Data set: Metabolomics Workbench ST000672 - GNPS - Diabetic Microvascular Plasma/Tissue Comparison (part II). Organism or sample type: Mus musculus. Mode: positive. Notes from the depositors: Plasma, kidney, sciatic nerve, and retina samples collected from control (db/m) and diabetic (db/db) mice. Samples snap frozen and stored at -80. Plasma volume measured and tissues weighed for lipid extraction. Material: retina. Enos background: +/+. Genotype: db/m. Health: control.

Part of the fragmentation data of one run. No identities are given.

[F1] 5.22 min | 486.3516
idx;m/z;rel_int
1;88.113;100
2;100.110;13
3;149.025;8
4;399.252;6
5;469.378;28

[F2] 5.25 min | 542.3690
idx;m/z;rel_int
1;196.972;10
2;206.992;6
3;222.982;8
4;225.002;46
5;235.016;4
6;235.031;13
7;237.043;5
8;241.001;8
9;253.034;28
10;374.965;7
11;477.289;11
12;495.293;6
13;507.307;6
14;507.340;100
15;524.359;4
16;525.329;18
17;525.363;6
18;525.374;21
19;542.374;64

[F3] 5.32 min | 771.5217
idx;m/z;rel_int
1;313.275;13
2;599.500;100
3;771.531;77

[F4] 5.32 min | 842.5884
idx;m/z;rel_int
1;184.073;97
2;218.016;9
3;623.509;18
4;624.494;6
5;625.514;10
6;659.460;40
7;662.432;4
8;766.539;5
9;782.459;5
10;782.576;11
11;783.454;88
12;806.559;9
13;807.429;5
14;808.531;10
15;808.589;41
16;824.576;100
17;825.555;5
18;825.591;4

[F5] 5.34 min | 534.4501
idx;m/z;rel_int
1;88.114;36
2;102.129;8
3;143.115;3
4;144.108;4
5;184.070;2
6;397.036;11
7;439.115;4
8;439.138;4
9;475.306;3
10;534.450;100

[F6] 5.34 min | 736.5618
idx;m/z;rel_int
1;184.072;22
2;311.257;6
3;595.470;52
4;678.505;100

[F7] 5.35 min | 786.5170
idx;m/z;rel_int
1;184.074;4
2;367.334;4
3;402.373;3
4;601.519;66
5;645.484;31
6;701.504;3
7;728.521;7
8;768.547;4
9;786.518;100

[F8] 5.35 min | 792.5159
idx;m/z;rel_int
1;184.073;4
2;310.272;5
3;310.285;1
4;339.305;1
5;385.273;25
6;408.252;2
7;603.526;3
8;607.506;4
9;607.556;2
10;651.531;8
11;732.536;2
12;734.573;11
13;774.534;2
14;790.000;1
15;792.522;100

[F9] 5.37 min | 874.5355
idx;m/z;rel_int
1;614.523;1
2;669.475;1
3;691.467;16
4;815.457;16
5;874.534;100

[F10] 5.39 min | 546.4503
idx;m/z;rel_int
1;83.085;6
2;89.065;3
3;100.113;68
4;123.116;3
5;184.069;4
6;308.224;3
7;361.276;5
8;367.201;3
9;473.396;3
10;473.422;12
11;511.376;5
12;529.361;3
13;529.377;6
14;546.451;100

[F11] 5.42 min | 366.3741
idx;m/z;rel_int
1;88.113;35
2;201.049;8
3;223.108;7
4;240.140;4
5;246.093;5
6;279.093;88
7;279.116;5
8;331.343;9
9;349.303;4
10;349.349;16
11;366.370;100

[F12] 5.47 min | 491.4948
idx;m/z;rel_int
1;83.089;4
2;100.112;53
3;101.115;19
4;335.321;6
5;352.354;3
6;392.286;6
7;418.405;12
8;491.495;100

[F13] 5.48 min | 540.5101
idx;m/z;rel_int
1;59.064;30
2;88.116;3
3;100.109;1
4;133.080;2
5;327.206;5
6;486.734;13
7;540.510;100

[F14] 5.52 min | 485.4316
idx;m/z;rel_int
1;59.064;27
2;59.084;4
3;123.077;3
4;132.140;3
5;219.066;2
6;243.105;5
7;467.356;11
8;468.250;5
9;485.427;100

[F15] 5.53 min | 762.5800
idx;m/z;rel_int
1;184.072;24
2;621.485;64
3;704.520;100
4;762.588;59

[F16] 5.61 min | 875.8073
idx;m/z;rel_int
1;184.071;44
2;184.089;8
3;503.190;5
4;504.193;19
5;615.523;8
6;623.498;15
7;624.496;7
8;690.631;5
9;690.653;15
10;730.521;7
11;832.448;8
12;854.544;31
13;854.579;49
14;855.569;100
15;856.615;6
16;857.578;11
17;858.583;31
18;872.551;8

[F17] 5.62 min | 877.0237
idx;m/z;rel_int
1;184.074;10
2;185.074;1
3;367.206;2
4;503.189;25
5;504.185;6
6;504.217;2
7;546.242;2
8;550.281;1
9;550.332;6
10;551.328;3
11;599.496;1
12;695.504;6
13;696.513;5
14;712.899;3
15;729.290;2
16;787.438;2
17;856.582;3
18;857.552;2
19;874.204;2
20;874.471;8
21;875.464;3
22;877.017;100

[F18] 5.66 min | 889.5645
idx;m/z;rel_int
1;184.073;11
2;550.333;5
3;627.540;5
4;628.537;11
5;629.538;31
6;704.569;20
7;717.485;14
8;841.471;12
9;871.562;5
10;872.379;5
11;878.567;100
12;879.572;6
13;880.579;12
14;881.579;8
15;882.577;7
16;889.568;55

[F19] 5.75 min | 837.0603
idx;m/z;rel_int
1;651.532;100
2;652.538;23
3;695.501;79
4;696.506;29

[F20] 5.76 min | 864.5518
idx;m/z;rel_int
1;184.074;11
2;520.508;5
3;521.511;5
4;522.511;11
5;604.534;5
6;623.499;7
7;651.530;42
8;652.537;27
9;678.549;8
10;679.554;39
11;695.501;100
12;723.524;15
13;806.564;30
14;846.618;33
15;847.561;53

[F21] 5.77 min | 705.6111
idx;m/z;rel_int
1;184.073;100
2;185.076;32
3;186.077;12
4;687.568;4

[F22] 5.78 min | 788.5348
idx;m/z;rel_int
1;184.074;4
2;603.534;91
3;647.502;62
4;730.537;11
5;788.532;100

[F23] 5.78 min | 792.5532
idx;m/z;rel_int
1;184.073;17
2;603.533;42
3;651.534;3
4;775.543;4
5;792.553;100

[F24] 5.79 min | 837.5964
idx;m/z;rel_int
1;651.533;25
2;652.535;100
3;695.500;6
4;696.503;62

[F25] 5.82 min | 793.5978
idx;m/z;rel_int
1;184.073;33
2;185.075;5
3;603.535;10
4;604.537;100
5;776.550;10

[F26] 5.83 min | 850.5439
idx;m/z;rel_int
1;184.074;30
2;343.195;5
3;651.533;88
4;695.505;100
5;763.458;32
6;792.550;22
7;832.582;13

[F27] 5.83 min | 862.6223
idx;m/z;rel_int
1;184.075;9
2;264.268;11
3;520.508;37
4;538.515;8
5;677.551;100
6;721.517;9
7;804.552;86
8;844.609;43
9;862.616;62

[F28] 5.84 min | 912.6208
idx;m/z;rel_int
1;184.072;10
2;727.562;88
3;854.568;100

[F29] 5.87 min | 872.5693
idx;m/z;rel_int
1;184.073;11
2;636.210;1
3;648.510;2
4;651.528;1
5;675.252;1
6;676.253;1
7;753.306;1
8;754.305;3
9;794.338;1
10;812.509;2
11;872.577;100

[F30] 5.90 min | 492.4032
idx;m/z;rel_int
1;102.129;100
2;251.051;4
3;363.177;9
4;419.234;7
5;475.300;25
6;492.403;69
